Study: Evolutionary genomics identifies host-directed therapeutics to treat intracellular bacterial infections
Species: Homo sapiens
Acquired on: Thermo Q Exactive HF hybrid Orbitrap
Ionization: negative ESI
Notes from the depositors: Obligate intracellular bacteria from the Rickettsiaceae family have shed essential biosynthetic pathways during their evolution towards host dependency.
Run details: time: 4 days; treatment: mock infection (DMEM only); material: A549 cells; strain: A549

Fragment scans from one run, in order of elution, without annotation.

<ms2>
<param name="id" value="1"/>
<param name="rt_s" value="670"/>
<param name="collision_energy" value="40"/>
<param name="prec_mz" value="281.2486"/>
<x>281.3207 281.2485 281.1516</x>
<RelativeIntensity>1 100 1</RelativeIntensity>
</ms2>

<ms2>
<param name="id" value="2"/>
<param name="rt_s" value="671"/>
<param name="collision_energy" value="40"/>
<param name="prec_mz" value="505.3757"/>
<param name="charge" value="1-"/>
<x>445.3535 301.7719 59.0125</x>
<RelativeIntensity>8 5 100</RelativeIntensity>
</ms2>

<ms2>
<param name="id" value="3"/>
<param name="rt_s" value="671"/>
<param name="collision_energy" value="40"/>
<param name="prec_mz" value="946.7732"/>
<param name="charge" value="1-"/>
<x>921.0418 754.9753 565.9838 383.2473 313.0903 301.7961</x>
<RelativeIntensity>66 61 59 67 63 100</RelativeIntensity>
</ms2>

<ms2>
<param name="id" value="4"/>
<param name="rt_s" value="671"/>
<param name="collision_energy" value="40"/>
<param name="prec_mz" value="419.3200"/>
<x>324.0659 301.8079 235.0324 161.0272 59.0126</x>
<RelativeIntensity>19 16 14 19 100</RelativeIntensity>
</ms2>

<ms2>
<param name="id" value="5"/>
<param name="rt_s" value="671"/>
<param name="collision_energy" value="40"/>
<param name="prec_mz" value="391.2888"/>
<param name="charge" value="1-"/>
<x>59.0126</x>
<RelativeIntensity>100</RelativeIntensity>
</ms2>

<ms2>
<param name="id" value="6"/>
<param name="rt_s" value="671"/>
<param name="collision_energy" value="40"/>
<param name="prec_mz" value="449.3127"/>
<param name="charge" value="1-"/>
<x>335.3428 301.7821 85.0420 76.0390 61.9502</x>
<RelativeIntensity>21 100 21 21 20</RelativeIntensity>
</ms2>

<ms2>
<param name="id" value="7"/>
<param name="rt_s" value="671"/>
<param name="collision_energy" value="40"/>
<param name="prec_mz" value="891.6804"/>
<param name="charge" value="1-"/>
<x>831.6642 741.6052 699.5620 503.5966 349.8062 301.7945 97.0303 86.0174</x>
<RelativeIntensity>90 97 100 27 25 60 31 30</RelativeIntensity>
</ms2>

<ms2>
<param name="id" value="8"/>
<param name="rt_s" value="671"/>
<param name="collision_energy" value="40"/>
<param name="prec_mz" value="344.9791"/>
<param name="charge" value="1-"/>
<x>301.8087 301.7742 280.0746 232.2530 151.1258 127.0000 112.9844 85.9095 70.9597 59.0126 58.8906 53.9942</x>
<RelativeIntensity>16 17 16 15 15 84 100 16 14 20 13 14</RelativeIntensity>
</ms2>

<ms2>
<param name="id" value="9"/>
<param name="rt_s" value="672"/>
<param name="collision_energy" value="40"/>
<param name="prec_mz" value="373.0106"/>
<x>322.0663 301.7996 283.1380 268.3351 216.8060 165.8959 141.0162 127.0001 108.9016 73.8802 59.0125</x>
<RelativeIntensity>11 23 12 10 12 12 86 100 11 11 95</RelativeIntensity>
</ms2>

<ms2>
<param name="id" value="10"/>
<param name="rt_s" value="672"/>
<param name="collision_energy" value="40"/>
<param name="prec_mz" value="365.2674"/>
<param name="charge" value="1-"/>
<x>365.2685 301.8116 301.7776 283.2648 231.2542 62.0676 59.0125</x>
<RelativeIntensity>28 9 11 100 6 5 27</RelativeIntensity>
</ms2>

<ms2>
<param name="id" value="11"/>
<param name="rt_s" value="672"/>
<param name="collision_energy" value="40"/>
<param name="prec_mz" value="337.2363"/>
<x>337.2370 301.7848 255.2325 212.2359 200.1167 96.9592 59.0125</x>
<RelativeIntensity>20 8 100 5 5 13 20</RelativeIntensity>
</ms2>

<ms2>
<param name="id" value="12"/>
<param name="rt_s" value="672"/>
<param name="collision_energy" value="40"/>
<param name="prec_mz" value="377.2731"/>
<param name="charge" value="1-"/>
<x>302.3665 301.7876 182.2107 151.0627 141.9939</x>
<RelativeIntensity>58 100 57 52 66</RelativeIntensity>
</ms2>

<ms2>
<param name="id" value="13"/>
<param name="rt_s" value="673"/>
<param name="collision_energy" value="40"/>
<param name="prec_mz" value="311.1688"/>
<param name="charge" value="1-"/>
<x>311.1688 301.7861 216.0096 197.0269 184.0196 183.0113 98.0236</x>
<RelativeIntensity>100 1 2 2 3 44 3</RelativeIntensity>
</ms2>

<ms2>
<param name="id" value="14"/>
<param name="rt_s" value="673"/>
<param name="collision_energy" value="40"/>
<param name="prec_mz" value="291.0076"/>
<x>209.0774 141.0158 127.0000 79.9564 61.9874 59.0125 51.8967</x>
<RelativeIntensity>8 37 77 12 20 100 5</RelativeIntensity>
</ms2>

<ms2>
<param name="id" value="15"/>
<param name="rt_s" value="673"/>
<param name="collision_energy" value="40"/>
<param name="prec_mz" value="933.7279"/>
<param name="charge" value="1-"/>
<x>873.7045 782.2802 741.6077 301.7862 222.0292 179.0141 71.9215</x>
<RelativeIntensity>35 11 100 13 11 10 10</RelativeIntensity>
</ms2>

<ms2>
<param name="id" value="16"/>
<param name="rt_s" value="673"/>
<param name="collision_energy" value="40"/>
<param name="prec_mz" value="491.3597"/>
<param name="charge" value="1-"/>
<x>303.6175 301.7863 167.8614 89.7909 81.4624 59.0129</x>
<RelativeIntensity>66 100 61 60 57 60</RelativeIntensity>
</ms2>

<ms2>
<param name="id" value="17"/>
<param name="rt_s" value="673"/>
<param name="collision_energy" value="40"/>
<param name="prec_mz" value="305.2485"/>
<x>305.2488 301.8058 227.8976 191.8469 188.9199 141.0162 79.9563 72.9919 59.0125 51.9333</x>
<RelativeIntensity>100 6 4 5 4 42 10 5 64 4</RelativeIntensity>
</ms2>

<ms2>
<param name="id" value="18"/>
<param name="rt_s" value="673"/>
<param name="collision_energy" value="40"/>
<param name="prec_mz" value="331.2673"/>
<x>331.2672 313.2574 295.2457 112.9845 76.9688 60.9737</x>
<RelativeIntensity>100 19 14 5 6 4</RelativeIntensity>
</ms2>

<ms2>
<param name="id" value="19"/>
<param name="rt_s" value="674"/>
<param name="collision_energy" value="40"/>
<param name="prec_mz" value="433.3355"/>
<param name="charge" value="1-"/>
<x>301.8091 301.7772 215.9819 77.0712 63.0302 59.0125</x>
<RelativeIntensity>6 8 5 5 5 100</RelativeIntensity>
</ms2>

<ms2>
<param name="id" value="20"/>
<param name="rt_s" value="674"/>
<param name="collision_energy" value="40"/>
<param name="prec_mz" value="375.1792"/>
<x>301.7945 293.1768 236.1053 221.1546 220.1460 173.8753 101.8832 75.9883 59.0127</x>
<RelativeIntensity>33 68 88 100 46 17 18 17 17</RelativeIntensity>
</ms2>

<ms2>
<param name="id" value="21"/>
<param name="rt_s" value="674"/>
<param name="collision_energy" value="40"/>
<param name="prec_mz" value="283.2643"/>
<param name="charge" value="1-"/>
<x>283.2639 59.0124</x>
<RelativeIntensity>100 1</RelativeIntensity>
</ms2>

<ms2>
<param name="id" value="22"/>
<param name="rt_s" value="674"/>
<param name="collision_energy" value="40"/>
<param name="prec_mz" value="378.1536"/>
<x>378.1536 360.1415 344.0359 310.2071 301.7915 293.1772 249.1866 236.1055 221.1543 220.1458 203.1741 193.1590 192.1146 98.9124 71.0130 61.9870</x>
<RelativeIntensity>57 9 5 6 11 23 6 40 58 28 5 11 6 5 5 100</RelativeIntensity>
</ms2>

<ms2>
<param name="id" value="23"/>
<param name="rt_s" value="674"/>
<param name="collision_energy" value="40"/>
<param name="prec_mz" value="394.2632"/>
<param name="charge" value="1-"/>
<x>312.1726 301.7792 61.9871 59.0126</x>
<RelativeIntensity>26 21 100 38</RelativeIntensity>
</ms2>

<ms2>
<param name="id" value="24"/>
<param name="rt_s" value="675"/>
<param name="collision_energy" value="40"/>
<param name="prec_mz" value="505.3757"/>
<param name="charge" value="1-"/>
<x>445.3514 59.0125</x>
<RelativeIntensity>8 100</RelativeIntensity>
</ms2>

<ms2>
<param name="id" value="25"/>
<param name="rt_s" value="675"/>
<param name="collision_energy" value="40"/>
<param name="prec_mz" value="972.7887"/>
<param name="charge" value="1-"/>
<x>301.7991 255.1775 166.1958 80.8800</x>
<RelativeIntensity>100 53 69 53</RelativeIntensity>
</ms2>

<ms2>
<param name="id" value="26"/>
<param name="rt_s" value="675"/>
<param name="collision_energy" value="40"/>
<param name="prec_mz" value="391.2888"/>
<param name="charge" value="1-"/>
<x>59.0126</x>
<RelativeIntensity>100</RelativeIntensity>
</ms2>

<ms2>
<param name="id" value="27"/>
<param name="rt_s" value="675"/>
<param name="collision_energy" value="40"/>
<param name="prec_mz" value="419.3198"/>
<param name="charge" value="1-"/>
<x>301.8121 301.7700 255.2326 60.9241 59.0125 52.0353</x>
<RelativeIntensity>42 37 19 14 100 13</RelativeIntensity>
</ms2>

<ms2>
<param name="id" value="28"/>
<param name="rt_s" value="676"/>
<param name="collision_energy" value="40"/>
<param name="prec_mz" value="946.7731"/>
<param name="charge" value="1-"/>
<x>664.0299 547.7836 486.6566 301.7811 248.7480 167.0719</x>
<RelativeIntensity>66 69 71 100 79 77</RelativeIntensity>
</ms2>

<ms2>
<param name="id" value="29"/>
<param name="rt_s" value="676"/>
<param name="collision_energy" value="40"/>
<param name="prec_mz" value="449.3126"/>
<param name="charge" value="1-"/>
<x>301.7868 178.8433 149.9032 119.0655 98.9517 68.0825</x>
<RelativeIntensity>100 18 17 20 19 17</RelativeIntensity>
</ms2>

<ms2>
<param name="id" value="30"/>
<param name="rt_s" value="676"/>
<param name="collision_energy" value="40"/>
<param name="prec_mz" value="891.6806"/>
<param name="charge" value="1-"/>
<x>831.6615 741.6051 703.9671 699.5608 627.5106</x>
<RelativeIntensity>57 56 13 100 15</RelativeIntensity>
</ms2>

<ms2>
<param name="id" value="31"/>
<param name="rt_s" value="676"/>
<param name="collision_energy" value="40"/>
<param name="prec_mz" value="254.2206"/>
<x>254.2205 186.1121 156.3116 109.7428 91.8247 83.7837 68.8655 55.2066 50.4959</x>
<RelativeIntensity>100 6 5 5 5 6 5 5 5</RelativeIntensity>
</ms2>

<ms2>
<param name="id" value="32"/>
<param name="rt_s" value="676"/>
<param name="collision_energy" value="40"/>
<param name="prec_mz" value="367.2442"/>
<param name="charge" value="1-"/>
<x>310.9006 301.7766 202.9876 61.9871 59.0125</x>
<RelativeIntensity>68 93 66 100 81</RelativeIntensity>
</ms2>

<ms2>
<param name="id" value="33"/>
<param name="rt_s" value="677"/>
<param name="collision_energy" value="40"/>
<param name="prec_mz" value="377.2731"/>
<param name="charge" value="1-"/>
<x>301.7816 225.2248 217.5811 90.9109 83.4270 54.2478 50.6351</x>
<RelativeIntensity>100 59 72 72 75 93 66</RelativeIntensity>
</ms2>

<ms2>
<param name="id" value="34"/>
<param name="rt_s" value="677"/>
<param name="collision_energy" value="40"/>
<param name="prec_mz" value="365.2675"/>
<x>365.2674 301.7996 297.1532 283.2642 216.2652 180.9535 163.2032 80.0340 59.0128</x>
<RelativeIntensity>24 10 12 100 6 7 5 6 20</RelativeIntensity>
</ms2>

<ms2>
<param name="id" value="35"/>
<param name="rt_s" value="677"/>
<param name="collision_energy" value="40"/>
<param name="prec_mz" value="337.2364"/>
<x>337.2368 255.2329 122.0472 96.9589 86.0010 59.0126</x>
<RelativeIntensity>19 100 4 10 4 21</RelativeIntensity>
</ms2>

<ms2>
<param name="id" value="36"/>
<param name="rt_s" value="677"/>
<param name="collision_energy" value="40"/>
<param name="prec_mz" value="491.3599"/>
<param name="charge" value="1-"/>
<x>432.8326 301.8040 135.6158 95.8661</x>
<RelativeIntensity>82 100 76 86</RelativeIntensity>
</ms2>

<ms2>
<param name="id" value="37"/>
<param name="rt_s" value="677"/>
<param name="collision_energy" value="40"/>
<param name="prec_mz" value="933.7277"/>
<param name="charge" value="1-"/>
<x>873.7079 741.6085 329.3193 301.8028 291.9799 244.8551 167.9372 131.8544 125.9200</x>
<RelativeIntensity>25 100 7 9 7 6 7 6 7</RelativeIntensity>
</ms2>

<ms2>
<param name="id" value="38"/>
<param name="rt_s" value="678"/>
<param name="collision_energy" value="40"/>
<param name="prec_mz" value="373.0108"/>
<x>331.2680 301.7828 216.2169 205.1311 141.0160 127.0003 119.9466 61.9871 59.0126</x>
<RelativeIntensity>25 25 15 15 59 89 17 18 100</RelativeIntensity>
</ms2>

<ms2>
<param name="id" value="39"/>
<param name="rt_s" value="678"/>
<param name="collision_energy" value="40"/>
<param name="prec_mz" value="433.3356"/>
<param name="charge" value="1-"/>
<x>340.0234 338.9884 301.8049 283.2631 212.2048 74.0893 59.0125</x>
<RelativeIntensity>6 7 28 11 7 6 100</RelativeIntensity>
</ms2>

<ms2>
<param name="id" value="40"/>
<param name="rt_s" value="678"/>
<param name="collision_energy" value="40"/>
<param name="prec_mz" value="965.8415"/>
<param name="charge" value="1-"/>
<x>407.6005 301.7981 240.3454 132.7534 122.8537 121.4704 103.1596 95.7988 92.7279 90.7860 76.3607 75.6862</x>
<RelativeIntensity>49 100 56 53 55 51 57 49 51 55 53 51</RelativeIntensity>
</ms2>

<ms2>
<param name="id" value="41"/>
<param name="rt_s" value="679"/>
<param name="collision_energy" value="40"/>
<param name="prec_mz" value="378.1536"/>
<x>378.1526 301.7829 293.1769 248.8186 236.1052 221.1543 220.1468 125.9227 96.9595 65.9780 61.9871</x>
<RelativeIntensity>50 35 20 8 34 46 32 6 8 8 100</RelativeIntensity>
</ms2>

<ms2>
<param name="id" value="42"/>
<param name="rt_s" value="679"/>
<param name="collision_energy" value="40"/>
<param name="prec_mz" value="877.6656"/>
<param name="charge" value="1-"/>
<x>741.6090 699.5585 436.7910 403.4293 319.6883 301.8011 301.7648</x>
<RelativeIntensity>68 100 45 40 44 52 54</RelativeIntensity>
</ms2>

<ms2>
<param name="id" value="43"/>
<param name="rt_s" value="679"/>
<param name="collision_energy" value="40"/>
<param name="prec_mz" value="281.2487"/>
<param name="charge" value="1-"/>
<x>281.2486</x>
<RelativeIntensity>100</RelativeIntensity>
</ms2>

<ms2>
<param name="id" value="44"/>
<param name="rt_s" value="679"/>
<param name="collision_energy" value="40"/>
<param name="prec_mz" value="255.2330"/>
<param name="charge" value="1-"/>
<x>255.2329 154.9469</x>
<RelativeIntensity>100 1</RelativeIntensity>
</ms2>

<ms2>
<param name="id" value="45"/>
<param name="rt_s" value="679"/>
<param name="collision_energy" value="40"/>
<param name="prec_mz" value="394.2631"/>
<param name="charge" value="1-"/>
<x>326.1902 312.1729 301.7986 157.0520 96.9586 61.9871 59.0128 51.0668</x>
<RelativeIntensity>22 26 26 15 19 100 45 13</RelativeIntensity>
</ms2>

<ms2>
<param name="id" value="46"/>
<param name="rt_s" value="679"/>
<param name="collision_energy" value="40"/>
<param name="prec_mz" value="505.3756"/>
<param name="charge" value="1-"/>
<x>445.3525 59.0125</x>
<RelativeIntensity>7 100</RelativeIntensity>
</ms2>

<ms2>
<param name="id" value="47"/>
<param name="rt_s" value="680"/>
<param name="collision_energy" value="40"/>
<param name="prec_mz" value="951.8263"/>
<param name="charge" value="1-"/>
<x>838.1874 752.1083 301.7966 298.8525 280.7114 201.1992</x>
<RelativeIntensity>57 85 100 48 57 53</RelativeIntensity>
</ms2>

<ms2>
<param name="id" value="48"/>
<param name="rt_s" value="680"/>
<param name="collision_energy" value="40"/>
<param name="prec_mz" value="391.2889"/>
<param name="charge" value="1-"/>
<x>59.0125</x>
<RelativeIntensity>100</RelativeIntensity>
</ms2>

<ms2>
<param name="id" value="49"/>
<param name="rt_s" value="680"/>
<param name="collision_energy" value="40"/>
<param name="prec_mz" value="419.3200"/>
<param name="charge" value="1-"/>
<x>405.7697 319.3900 301.7918 255.2336 121.0144 92.9180 82.9951 59.0126</x>
<RelativeIntensity>18 18 97 28 17 18 17 100</RelativeIntensity>
</ms2>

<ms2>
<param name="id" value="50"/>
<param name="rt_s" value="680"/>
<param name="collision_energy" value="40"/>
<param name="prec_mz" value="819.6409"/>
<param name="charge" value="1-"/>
<x>769.1563 759.6221 722.6734 627.5210 485.2731 344.2454 301.8038 261.1556 93.9431</x>
<RelativeIntensity>16 33 19 100 16 20 82 16 16</RelativeIntensity>
</ms2>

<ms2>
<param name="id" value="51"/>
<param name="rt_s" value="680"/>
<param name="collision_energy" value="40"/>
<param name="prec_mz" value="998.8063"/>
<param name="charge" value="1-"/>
<x>481.2924 301.7776 195.3596 84.9121</x>
<RelativeIntensity>69 100 59 60</RelativeIntensity>
</ms2>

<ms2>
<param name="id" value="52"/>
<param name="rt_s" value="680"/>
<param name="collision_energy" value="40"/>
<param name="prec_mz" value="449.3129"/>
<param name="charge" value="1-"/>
<x>301.7969 211.8243 114.2901 107.3229 97.1298 80.4877 69.5727 68.5388</x>
<RelativeIntensity>100 57 56 51 54 55 48 52</RelativeIntensity>
</ms2>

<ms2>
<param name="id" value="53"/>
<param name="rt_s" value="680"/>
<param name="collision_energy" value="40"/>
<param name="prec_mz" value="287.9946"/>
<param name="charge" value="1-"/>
<x>227.9728 203.9734 158.9380 59.0126</x>
<RelativeIntensity>7 6 6 100</RelativeIntensity>
</ms2>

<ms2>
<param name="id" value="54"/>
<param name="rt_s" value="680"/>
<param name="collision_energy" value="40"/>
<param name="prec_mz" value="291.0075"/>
<x>141.0159 127.0001 106.0664 79.9565 61.9873 59.0125</x>
<RelativeIntensity>36 100 9 13 34 89</RelativeIntensity>
</ms2>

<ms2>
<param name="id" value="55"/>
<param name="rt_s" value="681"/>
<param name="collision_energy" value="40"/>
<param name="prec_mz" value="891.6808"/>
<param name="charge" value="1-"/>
<x>831.6528 741.6107 699.5610 355.9890 189.1768 73.9675 69.8984</x>
<RelativeIntensity>80 89 100 19 16 19 15</RelativeIntensity>
</ms2>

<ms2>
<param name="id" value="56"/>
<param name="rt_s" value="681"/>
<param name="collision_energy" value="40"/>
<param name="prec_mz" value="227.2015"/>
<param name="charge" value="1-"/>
<x>227.2013 189.7983 185.0449 154.8410 151.0625 128.9281 115.9191 93.1189 61.9869 59.0125</x>
<RelativeIntensity>100 7 7 6 6 7 7 6 6 7</RelativeIntensity>
</ms2>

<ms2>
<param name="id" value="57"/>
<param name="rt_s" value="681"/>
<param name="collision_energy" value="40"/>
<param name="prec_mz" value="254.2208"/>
<x>254.2209 244.1382 186.1133 146.1668 71.0626 51.0073</x>
<RelativeIntensity>100 6 8 5 5 5</RelativeIntensity>
</ms2>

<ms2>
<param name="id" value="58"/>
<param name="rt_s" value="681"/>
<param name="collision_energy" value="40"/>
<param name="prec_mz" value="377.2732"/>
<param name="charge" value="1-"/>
<x>301.7904 267.7632 203.8226 168.1943 61.9874</x>
<RelativeIntensity>100 59 56 57 67</RelativeIntensity>
</ms2>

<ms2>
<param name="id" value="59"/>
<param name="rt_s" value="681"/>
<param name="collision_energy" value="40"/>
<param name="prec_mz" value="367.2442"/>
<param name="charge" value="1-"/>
<x>301.7784 283.2653 202.9863 61.9871</x>
<RelativeIntensity>85 62 65 100</RelativeIntensity>
</ms2>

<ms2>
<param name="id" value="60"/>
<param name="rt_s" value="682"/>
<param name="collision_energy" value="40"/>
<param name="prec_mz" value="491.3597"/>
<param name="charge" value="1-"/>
<x>460.3839 445.7946 428.3717 301.8091 133.9464 70.9694</x>
<RelativeIntensity>100 88 100 97 96 83</RelativeIntensity>
</ms2>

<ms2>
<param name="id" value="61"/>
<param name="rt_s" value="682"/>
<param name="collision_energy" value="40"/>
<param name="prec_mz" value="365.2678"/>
<x>365.2693 341.9146 297.1544 283.2639 137.0820 59.0128</x>
<RelativeIntensity>25 7 20 100 6 21</RelativeIntensity>
</ms2>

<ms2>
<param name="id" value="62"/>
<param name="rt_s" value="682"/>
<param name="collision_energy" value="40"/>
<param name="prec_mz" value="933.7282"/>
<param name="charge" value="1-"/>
<x>873.7090 741.6085 691.8987 551.1901 301.7819 216.9009 205.8268</x>
<RelativeIntensity>28 100 9 9 14 9 7</RelativeIntensity>
</ms2>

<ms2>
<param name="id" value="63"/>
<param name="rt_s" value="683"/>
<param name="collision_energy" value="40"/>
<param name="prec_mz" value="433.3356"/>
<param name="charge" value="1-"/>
<x>301.8063 301.7708 251.1205 127.0005 59.0126</x>
<RelativeIntensity>11 9 7 7 100</RelativeIntensity>
</ms2>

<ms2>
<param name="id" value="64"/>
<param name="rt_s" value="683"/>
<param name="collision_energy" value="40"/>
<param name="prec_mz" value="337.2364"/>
<x>337.2364 301.8043 293.1243 255.2326 249.8921 96.9591 72.9214 67.9964 61.9872 59.0127</x>
<RelativeIntensity>23 8 6 100 6 16 6 7 6 17</RelativeIntensity>
</ms2>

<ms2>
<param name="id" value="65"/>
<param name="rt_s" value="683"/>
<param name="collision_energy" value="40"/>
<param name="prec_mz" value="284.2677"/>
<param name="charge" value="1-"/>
<x>284.2676 266.0685 53.9663</x>
<RelativeIntensity>100 3 3</RelativeIntensity>
</ms2>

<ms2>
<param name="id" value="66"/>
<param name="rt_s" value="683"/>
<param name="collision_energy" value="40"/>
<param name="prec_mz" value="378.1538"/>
<x>378.1542 301.7856 293.1768 236.1044 221.1540 220.1470 193.1619 191.8206 61.9871</x>
<RelativeIntensity>65 19 19 40 44 38 16 8 100</RelativeIntensity>
</ms2>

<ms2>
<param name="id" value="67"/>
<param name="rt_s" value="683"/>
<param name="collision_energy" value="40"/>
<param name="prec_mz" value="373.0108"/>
<x>301.7817 263.3268 141.0158 127.0000 104.1129 61.9872 59.0126</x>
<RelativeIntensity>22 24 61 100 17 26 80</RelativeIntensity>
</ms2>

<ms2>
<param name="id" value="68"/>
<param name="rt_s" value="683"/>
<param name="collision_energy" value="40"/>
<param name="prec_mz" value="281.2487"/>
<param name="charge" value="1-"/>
<x>281.2484 116.9709</x>
<RelativeIntensity>100 1</RelativeIntensity>
</ms2>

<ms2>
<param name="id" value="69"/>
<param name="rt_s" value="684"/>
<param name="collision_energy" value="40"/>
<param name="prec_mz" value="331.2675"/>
<x>331.2675 313.2560 295.2471 197.9638 76.9688 68.9558 60.9739</x>
<RelativeIntensity>100 21 15 5 5 4 7</RelativeIntensity>
</ms2>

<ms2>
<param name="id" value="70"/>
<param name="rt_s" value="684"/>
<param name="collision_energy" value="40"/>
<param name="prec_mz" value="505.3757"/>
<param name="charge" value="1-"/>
<x>445.3538 59.0125</x>
<RelativeIntensity>9 100</RelativeIntensity>
</ms2>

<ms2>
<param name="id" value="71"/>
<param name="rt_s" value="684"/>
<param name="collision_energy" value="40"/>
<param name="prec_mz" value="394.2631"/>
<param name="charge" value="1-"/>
<x>312.1725 309.1747 301.7821 262.2607 79.0436 75.0834 68.9559 61.9870 60.9957 59.0127</x>
<RelativeIntensity>29 32 30 16 15 17 16 100 16 43</RelativeIntensity>
</ms2>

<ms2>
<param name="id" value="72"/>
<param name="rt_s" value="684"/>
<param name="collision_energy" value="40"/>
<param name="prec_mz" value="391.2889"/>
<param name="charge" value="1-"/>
<x>59.0125</x>
<RelativeIntensity>100</RelativeIntensity>
</ms2>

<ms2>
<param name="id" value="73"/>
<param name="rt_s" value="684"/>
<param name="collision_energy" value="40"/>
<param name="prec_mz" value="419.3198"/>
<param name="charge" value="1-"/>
<x>337.2405 301.7789 168.9285 59.0126</x>
<RelativeIntensity>18 26 19 100</RelativeIntensity>
</ms2>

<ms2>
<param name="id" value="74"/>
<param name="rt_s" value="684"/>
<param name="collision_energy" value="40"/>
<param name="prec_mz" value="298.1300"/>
<x>184.0429 184.0150 166.0326 60.9739</x>
<RelativeIntensity>100 8 15 30</RelativeIntensity>
</ms2>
